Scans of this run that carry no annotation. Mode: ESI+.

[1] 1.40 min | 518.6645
104.1036 ... 109
184.0732 ... 454
455.1916 ... 1000

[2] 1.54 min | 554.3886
184.0727 ... 469
496.3383 ... 1000
519.3976 ... 47
554.3846 ... 204

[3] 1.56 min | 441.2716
59.0627 ... 967
89.0583 ... 318
121.0657 ... 310
209.1160 ... 253
291.2282 ... 383
315.1780 ... 1000
348.7126 ... 449
383.3073 ... 244
406.3655 ... 201
441.2777 ... 876

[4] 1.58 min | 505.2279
59.0667 ... 90
89.0607 ... 190
133.0844 ... 309
179.1170 ... 135
247.2075 ... 53
292.2431 ... 286
361.1988 ... 127
363.2779 ... 128
488.3643 ... 1000

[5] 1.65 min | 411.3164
59.0624 ... 280
149.0223 ... 89
150.0309 ... 49
217.0178 ... 1000
293.1800 ... 105
394.3307 ... 49

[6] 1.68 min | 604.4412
184.0710 ... 70
305.2455 ... 46
528.3439 ... 50
546.3500 ... 1000
587.4121 ... 190
604.4410 ... 842

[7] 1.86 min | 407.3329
89.0612 ... 155
133.0872 ... 76
149.0271 ... 117
177.1069 ... 76
224.0785 ... 80
232.9843 ... 101
239.1468 ... 390
282.0490 ... 80
325.2155 ... 68
407.3333 ... 1000

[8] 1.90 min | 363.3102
57.0728 ... 50
89.0596 ... 205
133.0855 ... 242
195.1209 ... 928
242.9828 ... 103
303.2183 ... 1000
304.2327 ... 116
321.2283 ... 356
346.0342 ... 123
346.2803 ... 41

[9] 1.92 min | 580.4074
184.0728 ... 115
504.3401 ... 61
522.3538 ... 1000
580.4053 ... 145

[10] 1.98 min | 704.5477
133.0854 ... 32
177.1090 ... 22
184.0724 ... 99
492.3386 ... 21
503.3091 ... 25
504.3043 ... 53
505.3087 ... 100
510.3525 ... 435
687.5263 ... 24
704.5407 ... 1000

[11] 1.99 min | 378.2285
256.9644 ... 49
279.0973 ... 81
319.1963 ... 1000
320.1869 ... 41
337.2117 ... 98
378.2334 ... 145

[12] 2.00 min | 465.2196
119.0836 ... 145
131.0868 ... 156
197.0686 ... 145
220.1241 ... 254
235.1475 ... 1000
237.1632 ... 299
281.1216 ... 139
299.1153 ... 117
331.1468 ... 416
465.2185 ... 367

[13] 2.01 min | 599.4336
59.0625 ... 62
319.1942 ... 1000
337.2026 ... 154

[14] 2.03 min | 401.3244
59.0622 ... 163
240.2315 ... 509
267.1686 ... 106
289.0701 ... 381
309.2717 ... 161
341.1785 ... 253
343.2906 ... 201
359.1842 ... 96
383.3109 ... 1000
384.2682 ... 133

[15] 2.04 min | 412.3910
59.0624 ... 785
100.1126 ... 61
217.0167 ... 270
218.0223 ... 158
232.9802 ... 98
292.9989 ... 87
352.3120 ... 43
412.3867 ... 1000

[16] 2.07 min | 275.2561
57.0752 ... 170
58.0692 ... 57
59.0631 ... 115
89.0596 ... 71
98.9783 ... 224
107.0723 ... 155
112.0174 ... 119
136.9170 ... 88
217.0149 ... 166
256.9663 ... 1000

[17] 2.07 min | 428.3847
59.0625 ... 434
165.0915 ... 35
271.1594 ... 94
369.2225 ... 63
375.3240 ... 32
393.3406 ... 32
411.3085 ... 133
411.3417 ... 66
411.4116 ... 44
428.3825 ... 1000

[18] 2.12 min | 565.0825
195.0364 ... 307
268.9542 ... 58
310.9959 ... 56
329.0065 ... 116
371.0535 ... 1000
565.0787 ... 71

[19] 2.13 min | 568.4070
184.0730 ... 172
492.3433 ... 56
510.3538 ... 1000
568.4081 ... 103

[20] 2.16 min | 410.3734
59.0628 ... 523
149.0230 ... 243
167.0356 ... 37
375.2470 ... 27
393.2272 ... 85
393.3245 ... 54
410.3752 ... 1000

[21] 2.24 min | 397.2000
119.0849 ... 562
135.0802 ... 73
149.0202 ... 191
199.1147 ... 89
296.1959 ... 176
297.2336 ... 82
352.3185 ... 167
380.2251 ... 123
380.3489 ... 184
397.2039 ... 1000

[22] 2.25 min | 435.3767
59.0610 ... 296
195.0303 ... 80
353.3202 ... 86
355.2321 ... 43
373.2193 ... 22
377.1953 ... 155
381.3198 ... 22
399.3271 ... 114
417.3562 ... 47
435.3752 ... 1000

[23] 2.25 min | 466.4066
239.1530 ... 167
294.3124 ... 84
333.2800 ... 104
385.3140 ... 120
403.3584 ... 352
413.3482 ... 397
431.3535 ... 321
431.3752 ... 93
449.3652 ... 219
466.4130 ... 1000

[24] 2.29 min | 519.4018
295.1901 ... 72
301.2069 ... 34
313.1956 ... 35
313.2805 ... 35
459.0661 ... 42
459.1995 ... 184
460.2505 ... 135
484.3835 ... 43
501.3980 ... 71
519.4012 ... 1000

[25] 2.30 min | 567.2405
59.0619 ... 269
549.4532 ... 59
567.2338 ... 1000

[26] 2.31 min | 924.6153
195.1216 ... 332
377.3250 ... 437
394.3517 ... 1000
411.0425 ... 203
412.0493 ... 88
668.2686 ... 66
924.6200 ... 154

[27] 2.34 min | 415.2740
295.1941 ... 1000
313.2057 ... 243
355.2166 ... 229
373.2240 ... 51
415.2801 ... 87

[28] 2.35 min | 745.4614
232.9791 ... 76
489.2229 ... 1000
489.3040 ... 42
507.2429 ... 104
649.3927 ... 52
745.4551 ... 327

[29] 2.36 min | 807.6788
295.1936 ... 610
313.2028 ... 189
489.2149 ... 109
490.2254 ... 136
491.2347 ... 84
551.4355 ... 1000
569.4473 ... 86
747.3383 ... 74
747.4766 ... 231
807.6755 ... 450

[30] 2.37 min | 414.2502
158.0079 ... 42
232.9769 ... 65
292.9995 ... 50
295.1966 ... 1000
296.2001 ... 120
313.2057 ... 286
354.2356 ... 753
372.2358 ... 177
379.3639 ... 57
397.1975 ... 59

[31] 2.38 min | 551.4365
119.0854 ... 295
120.0890 ... 128
237.1637 ... 83
238.1674 ... 95
295.1941 ... 997
309.1342 ... 103
310.1344 ... 93
313.2044 ... 242
534.2913 ... 1000
551.4395 ... 827

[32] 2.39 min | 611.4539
295.1944 ... 1000
313.2063 ... 361
355.2127 ... 97
404.3573 ... 101
551.4387 ... 970
558.4604 ... 165
569.4590 ... 68
576.4705 ... 274
594.4824 ... 255
611.4474 ... 821

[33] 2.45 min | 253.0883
59.0626 ... 307
116.9678 ... 562
134.9780 ... 66
195.0361 ... 1000

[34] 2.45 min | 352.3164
69.0733 ... 54
95.0844 ... 63
146.8706 ... 59
148.8871 ... 67
232.9821 ... 191
250.9953 ... 108
311.0244 ... 57
317.2908 ... 116
335.2948 ... 653
352.3210 ... 1000

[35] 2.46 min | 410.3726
59.0624 ... 458
113.1332 ... 60
115.0744 ... 78
149.0233 ... 709
167.0362 ... 92
261.1495 ... 74
279.1700 ... 52
393.2271 ... 243
393.3192 ... 62
410.3759 ... 1000

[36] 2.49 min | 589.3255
59.0617 ... 149
306.2511 ... 7
395.0717 ... 17
531.2658 ... 17
546.3561 ... 12
547.3524 ... 17
572.4291 ... 7
587.4418 ... 11
589.3264 ... 1000

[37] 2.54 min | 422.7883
184.0732 ... 252
239.2401 ... 101
240.1025 ... 110
313.2759 ... 630
321.2093 ... 689
322.2121 ... 162
323.2237 ... 222
339.2198 ... 124
387.3109 ... 1000
422.7897 ... 801

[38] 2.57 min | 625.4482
59.0617 ... 8
104.1073 ... 32
343.2019 ... 112
459.2242 ... 6
506.3609 ... 7
525.3717 ... 10
526.3746 ... 18
563.3111 ... 20
623.4315 ... 14
625.4457 ... 1000

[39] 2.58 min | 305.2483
59.0627 ... 14
111.0911 ... 189
112.1167 ... 19
113.0595 ... 231
114.0640 ... 149
139.0058 ... 21
195.0314 ... 25
244.9813 ... 28
288.1525 ... 26
305.2437 ... 1000

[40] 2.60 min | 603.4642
321.2096 ... 1000
339.2204 ... 179
603.4680 ... 785

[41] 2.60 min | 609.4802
327.2267 ... 1000
415.2079 ... 179
551.3907 ... 58
609.4724 ... 174

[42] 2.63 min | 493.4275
59.0626 ... 166
195.0378 ... 78
251.0479 ... 74
307.1029 ... 63
308.1093 ... 66
363.1727 ... 104
364.1758 ... 163
420.2423 ... 171
476.2966 ... 244
493.4217 ... 1000

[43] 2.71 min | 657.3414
528.1826 ... 55
581.2391 ... 62
582.2432 ... 53
583.2474 ... 96
584.2482 ... 284
637.3047 ... 140
638.3036 ... 126
639.3083 ... 45
640.3124 ... 1000
657.3318 ... 209

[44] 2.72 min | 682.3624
393.0866 ... 12
525.1776 ... 26
581.2370 ... 119
637.3021 ... 232
682.3599 ... 1000

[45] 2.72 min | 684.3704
353.2648 ... 1000
354.2693 ... 880
582.2424 ... 59
583.2487 ... 127
639.3058 ... 213
643.2958 ... 52
643.3198 ... 80
661.3191 ... 88
684.3648 ... 950

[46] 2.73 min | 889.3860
59.0630 ... 71
195.0360 ... 259
253.0887 ... 1000
695.3566 ... 274
889.3857 ... 229

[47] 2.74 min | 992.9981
581.2357 ... 139
637.3003 ... 1000
654.3311 ... 159
661.2853 ... 56
662.2892 ... 53
695.3558 ... 643
992.9860 ... 94

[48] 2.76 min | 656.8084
527.1820 ... 100
581.2402 ... 90
582.2458 ... 99
583.2461 ... 409
637.3027 ... 257
639.3087 ... 1000
640.3146 ... 121
656.8076 ... 62

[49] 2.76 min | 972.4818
581.2403 ... 130
637.3029 ... 1000
654.3281 ... 253
972.4786 ... 184

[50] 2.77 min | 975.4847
581.2380 ... 174
582.2481 ... 65
637.3021 ... 1000
638.3054 ... 484
654.3265 ... 168
655.3329 ... 68
659.2816 ... 881
660.2881 ... 401
966.9377 ... 64

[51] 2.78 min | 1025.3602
195.0361 ... 588
371.0554 ... 659
389.0653 ... 1000
637.2986 ... 108
659.2908 ... 64
695.3382 ... 212
695.3811 ... 130
736.4078 ... 54
831.3617 ... 58
1025.3549 ... 332

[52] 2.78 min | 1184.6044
397.1974 ... 41
531.2719 ... 1000
548.3021 ... 88
637.2994 ... 122
854.3171 ... 102
1184.5914 ... 517

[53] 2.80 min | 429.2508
295.1935 ... 1000
313.2046 ... 223
369.2277 ... 114
429.2508 ... 836

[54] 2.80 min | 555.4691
59.0628 ... 254
281.0544 ... 226
355.0770 ... 282
371.1049 ... 200
372.0996 ... 369
377.1992 ... 349
451.2280 ... 629
451.2450 ... 481
497.2797 ... 555
555.4730 ... 1000

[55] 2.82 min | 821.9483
353.2642 ... 73
525.1708 ... 43
581.2453 ... 150
637.3058 ... 963
648.3020 ... 48
654.3156 ... 87
654.3391 ... 136
656.8131 ... 239
659.2816 ... 1000
821.9594 ... 66

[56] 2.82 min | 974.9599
337.2850 ... 189
338.3032 ... 76
581.2274 ... 413
637.3084 ... 1000
659.2878 ... 713
974.9649 ... 128

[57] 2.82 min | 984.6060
581.2399 ... 105
637.3020 ... 1000
654.3295 ... 521
984.6049 ... 50

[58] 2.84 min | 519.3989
239.1605 ... 266
295.1959 ... 15
303.2222 ... 53
303.2418 ... 22
325.2725 ... 179
337.2925 ... 19
459.2234 ... 13
519.4011 ... 1000

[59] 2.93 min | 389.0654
116.9678 ... 279
195.0353 ... 1000
371.0547 ... 188
389.0635 ... 66

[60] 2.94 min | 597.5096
59.0624 ... 510
263.2365 ... 287
281.2494 ... 661
317.2715 ... 203
404.3558 ... 216
544.4811 ... 281
561.4974 ... 267
562.4927 ... 1000
579.4861 ... 240
579.5057 ... 281

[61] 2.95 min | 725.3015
195.0355 ... 1000
321.2098 ... 58
395.2524 ... 54
571.1911 ... 65
603.0179 ... 70
633.4850 ... 72
637.3245 ... 41
725.2907 ... 226
725.3115 ... 292

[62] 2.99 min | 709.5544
353.2664 ... 291
379.2821 ... 1000
709.5596 ... 100

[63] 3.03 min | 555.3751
223.0639 ... 219
224.0642 ... 205
266.9996 ... 153
267.9978 ... 187
282.0500 ... 236
355.0676 ... 450
356.0699 ... 731
371.1025 ... 442
372.1032 ... 1000
555.3819 ... 928

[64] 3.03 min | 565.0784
195.0349 ... 297
268.9501 ... 49
311.0013 ... 77
329.0083 ... 130
371.0539 ... 1000
565.0803 ... 118

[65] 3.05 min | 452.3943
89.0600 ... 189
133.0833 ... 223
177.1081 ... 99
195.0359 ... 64
195.1256 ... 48
239.1485 ... 1000
417.3338 ... 186
435.3386 ... 48
435.3663 ... 589
452.3906 ... 874

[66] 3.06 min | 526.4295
89.0599 ... 36
133.0853 ... 83
184.0727 ... 46
195.0364 ... 36
327.2051 ... 386
508.3751 ... 70
508.4502 ... 47
509.1935 ... 35
509.4087 ... 275
526.4270 ... 1000

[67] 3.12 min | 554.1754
207.0325 ... 105
223.0637 ... 251
266.9980 ... 174
281.0516 ... 234
297.0849 ... 56
355.0695 ... 723
371.1010 ... 1000
519.1410 ... 68
537.1498 ... 68
554.1746 ... 209

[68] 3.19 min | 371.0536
59.0625 ... 287
116.9680 ... 284
195.0357 ... 469
268.2597 ... 57
268.9427 ... 82
310.9901 ... 81
329.0073 ... 171
353.0509 ... 72
355.0666 ... 101
371.0500 ... 1000

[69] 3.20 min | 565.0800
116.9700 ... 46
195.0374 ... 246
310.9944 ... 61
329.0040 ... 117
353.0472 ... 78
371.0523 ... 1000

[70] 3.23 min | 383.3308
309.2084 ... 59
323.2254 ... 1000
324.2271 ... 58
341.2354 ... 238
383.3287 ... 854

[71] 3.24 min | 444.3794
59.0620 ... 687
100.1120 ... 171
309.2138 ... 154
310.2123 ... 256
323.2265 ... 235
324.2295 ... 929
328.2277 ... 79
342.2396 ... 128
384.2531 ... 246
444.3777 ... 1000

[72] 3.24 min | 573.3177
116.9679 ... 75
119.0843 ... 127
133.1013 ... 120
161.1314 ... 321
195.0359 ... 605
217.0184 ... 772
379.2907 ... 121
532.2247 ... 156
555.3492 ... 43
573.3169 ... 1000

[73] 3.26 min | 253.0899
59.0627 ... 396
116.9679 ... 681
134.9790 ... 58
195.0363 ... 1000

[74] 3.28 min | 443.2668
309.2097 ... 329
323.2247 ... 1000
327.2203 ... 73
341.2364 ... 237
383.2474 ... 266
443.2665 ... 388

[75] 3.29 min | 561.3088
217.0170 ... 1000
367.2779 ... 122
561.3101 ... 299

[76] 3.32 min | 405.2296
83.0482 ... 18
83.0919 ... 49
131.0836 ... 15
195.0376 ... 112
314.2729 ... 18
323.2084 ... 24
323.2331 ... 61
327.2885 ... 61
345.2169 ... 112
405.2282 ... 1000

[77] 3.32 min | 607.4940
323.2248 ... 1000
341.2420 ... 263
547.2496 ... 60
607.4931 ... 832

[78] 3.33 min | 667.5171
309.2116 ... 225
323.2264 ... 405
327.2217 ... 52
341.2385 ... 98
353.2238 ... 23
383.2402 ... 61
473.3530 ... 25
607.4970 ... 356
625.5004 ... 37
667.5184 ... 1000

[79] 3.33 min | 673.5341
329.2436 ... 1000
367.2863 ... 113
673.5305 ... 509

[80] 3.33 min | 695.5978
59.0632 ... 73
217.0175 ... 218
350.3002 ... 59
351.1407 ... 52
351.3068 ... 1000
367.2806 ... 60
411.0447 ... 242
580.5346 ... 247
635.4745 ... 53
695.6054 ... 256

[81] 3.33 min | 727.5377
309.2123 ... 192
323.2248 ... 180
327.2198 ... 42
341.2375 ... 48
383.2486 ... 108
443.2705 ... 225
607.4995 ... 263
625.5205 ... 41
667.5165 ... 1000
727.5417 ... 116

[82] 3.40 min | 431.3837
116.9667 ... 110
161.0392 ... 52
181.1588 ... 83
193.1584 ... 45
195.0355 ... 575
228.1951 ... 97
237.0819 ... 732
244.1961 ... 143
244.2461 ... 47
431.3855 ... 1000

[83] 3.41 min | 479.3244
59.0630 ... 328
100.0740 ... 19
195.0331 ... 35
253.0924 ... 20
367.2782 ... 24
383.2503 ... 18
479.3234 ... 1000

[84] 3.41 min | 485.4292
55.0619 ... 129
83.0885 ... 106
100.1127 ... 1000
100.1252 ... 188
323.2270 ... 52
324.2280 ... 551
326.2856 ... 628
382.3534 ... 57
439.3727 ... 121
485.4299 ... 944

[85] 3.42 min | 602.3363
217.0184 ... 767
220.1638 ... 107
221.1751 ... 308
250.1774 ... 363
266.1743 ... 364
295.1685 ... 124
362.2963 ... 248
408.3094 ... 1000
482.2041 ... 239
602.3284 ... 533

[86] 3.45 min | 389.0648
116.9677 ... 250
195.0356 ... 1000
371.0544 ... 189
389.0634 ... 66

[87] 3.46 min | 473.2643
59.0620 ... 269
116.9676 ... 205
195.0347 ... 796
237.0829 ... 129
279.0928 ... 579
314.9817 ... 187
353.2247 ... 158
368.9300 ... 81
412.8913 ... 64
473.2669 ... 1000

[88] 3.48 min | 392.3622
59.0627 ... 1000
113.0573 ... 93
149.0233 ... 874
150.0266 ... 385
167.0326 ... 124
256.2643 ... 71
271.9404 ... 67
280.1655 ... 65
375.3422 ... 95
392.3623 ... 433

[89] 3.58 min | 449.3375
59.0622 ... 1000
129.0497 ... 81
195.0312 ... 201
255.0087 ... 68
341.3042 ... 57
342.3122 ... 128
396.3254 ... 49
414.3190 ... 104
432.3464 ... 149
449.3380 ... 930

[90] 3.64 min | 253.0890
59.0625 ... 398
116.9677 ... 685
134.9775 ... 56
195.0360 ... 1000
253.0898 ... 86

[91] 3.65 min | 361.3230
163.0740 ... 235
164.0832 ... 207
217.0161 ... 136
240.9819 ... 174
240.9904 ... 365
256.9992 ... 148
258.9911 ... 260
269.2874 ... 189
343.3081 ... 1000
361.3227 ... 175

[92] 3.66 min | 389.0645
116.9683 ... 250
195.0363 ... 1000
371.0543 ... 201
389.0651 ... 66

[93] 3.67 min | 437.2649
59.0640 ... 446
149.0339 ... 81
195.0399 ... 154
256.9618 ... 281
314.9892 ... 157
389.2336 ... 218
392.2787 ... 219
401.3285 ... 177
420.3726 ... 272
437.2627 ... 1000

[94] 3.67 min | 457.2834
323.2250 ... 925
341.2372 ... 231
396.9850 ... 43
397.2643 ... 124
457.2823 ... 1000

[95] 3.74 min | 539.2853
213.0039 ... 53
381.2903 ... 71
405.2206 ... 44
405.2393 ... 119
479.2650 ... 1000
539.2781 ... 476

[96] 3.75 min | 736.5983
341.3040 ... 517
342.3083 ... 626
343.3092 ... 391
359.3150 ... 698
360.3192 ... 1000
361.3213 ... 610
377.3447 ... 637
378.2906 ... 776
378.3472 ... 388
557.4419 ... 943

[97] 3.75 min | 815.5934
323.2249 ... 234
341.2356 ... 60
397.2620 ... 101
415.2716 ... 63
457.2827 ... 1000
663.5215 ... 97
681.5307 ... 112
755.5658 ... 417
815.5882 ... 890

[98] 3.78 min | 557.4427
223.0501 ... 42
245.1583 ... 109
323.2229 ... 183
341.3025 ... 54
378.2894 ... 1000
415.2681 ... 132
557.4459 ... 854

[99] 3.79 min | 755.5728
323.2267 ... 357
341.2311 ... 83
397.2705 ... 996
415.2744 ... 211
576.4139 ... 53
663.5239 ... 377
681.5345 ... 353
681.5598 ... 114
747.5798 ... 76
755.5750 ... 1000

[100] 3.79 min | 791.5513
323.2262 ... 135
341.2377 ... 35
397.2620 ... 81
415.2738 ... 78
433.2420 ... 57
489.3064 ... 29
663.5211 ... 111
681.5332 ... 171
755.5695 ... 228
791.5474 ... 1000

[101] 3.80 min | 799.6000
175.0443 ... 84
399.2941 ... 149
441.3053 ... 1000
665.5542 ... 192
739.5897 ... 791

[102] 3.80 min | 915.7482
378.2898 ... 561
557.4437 ... 1000
736.5986 ... 282

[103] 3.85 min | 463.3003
104.9933 ... 74
329.2440 ... 65
381.2968 ... 1000
403.2786 ... 214
463.3011 ... 308

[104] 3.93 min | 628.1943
223.0634 ... 237
266.9999 ... 184
281.0506 ... 175
297.0817 ... 75
341.0161 ... 180
355.0704 ... 897
371.1010 ... 1000
429.0886 ... 145
445.1213 ... 265
628.1920 ... 589

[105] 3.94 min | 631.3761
59.0622 ... 168
195.0358 ... 117
253.0869 ... 252
356.0745 ... 189
357.0695 ... 293
358.0699 ... 287
372.1016 ... 253
373.0995 ... 218
374.0981 ... 192
631.3758 ... 1000

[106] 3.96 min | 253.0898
59.0625 ... 391
116.9681 ... 661
134.9787 ... 51
195.0359 ... 1000
253.0897 ... 99

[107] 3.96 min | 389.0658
116.9678 ... 266
195.0358 ... 1000
371.0553 ... 207
389.0651 ... 85

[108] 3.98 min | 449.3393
59.0623 ... 891
195.0347 ... 68
255.0055 ... 51
381.2928 ... 42
414.3348 ... 36
449.3377 ... 1000

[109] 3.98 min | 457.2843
323.2265 ... 1000
341.2359 ... 236
396.9952 ... 52
397.2585 ... 140
457.2840 ... 944

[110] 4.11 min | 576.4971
217.0147 ... 51
261.2240 ... 41
279.2314 ... 594
447.3515 ... 56
523.4500 ... 48
541.4566 ... 117
559.4722 ... 1000
576.4961 ... 814

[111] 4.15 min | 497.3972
59.0621 ... 455
89.0591 ... 96
184.0720 ... 384
185.0707 ... 145
283.1735 ... 746
284.1782 ... 684
415.2610 ... 98
479.3404 ... 421
480.3941 ... 912
497.3958 ... 1000

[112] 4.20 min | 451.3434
59.0627 ... 857
60.0660 ... 101
195.0358 ... 54
390.8995 ... 54
390.9761 ... 176
408.9738 ... 78
434.3685 ... 34
451.3387 ... 1000

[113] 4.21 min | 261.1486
98.9759 ... 1000
99.9779 ... 304
140.0003 ... 206
140.9896 ... 211
158.9992 ... 196
159.0305 ... 756
159.9980 ... 546
160.0335 ... 393
201.0420 ... 378
208.1352 ... 256

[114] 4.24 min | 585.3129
116.9671 ... 92
195.0358 ... 1000
585.3181 ... 157

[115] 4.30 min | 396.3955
59.0622 ... 1000
101.0615 ... 112
113.1307 ... 71
149.0244 ... 601
197.1246 ... 55
261.1461 ... 178
379.2013 ... 76
379.2178 ... 216
396.3912 ... 826

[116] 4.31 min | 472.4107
59.0629 ... 347
100.1151 ... 51
338.2368 ... 109
352.2626 ... 368
356.2598 ... 72
370.2643 ... 171
412.2843 ... 103
413.2575 ... 120
413.2727 ... 343
472.4109 ... 1000

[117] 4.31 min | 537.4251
59.0613 ... 293
195.0376 ... 313
282.0524 ... 113
400.0397 ... 67
416.0412 ... 171
433.2578 ... 140
479.2034 ... 74
483.4485 ... 148
520.1413 ... 77
537.4323 ... 1000

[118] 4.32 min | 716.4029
119.0836 ... 211
285.1689 ... 116
411.2032 ... 41
431.2251 ... 162
497.2154 ... 57
539.2897 ... 53
563.2813 ... 163
565.2999 ... 409
699.3710 ... 1000
716.3986 ... 724

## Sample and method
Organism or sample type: Homo sapiens
Material: fasted plasma
Clinical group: healthy control
Method: positive mode QTOF
Study: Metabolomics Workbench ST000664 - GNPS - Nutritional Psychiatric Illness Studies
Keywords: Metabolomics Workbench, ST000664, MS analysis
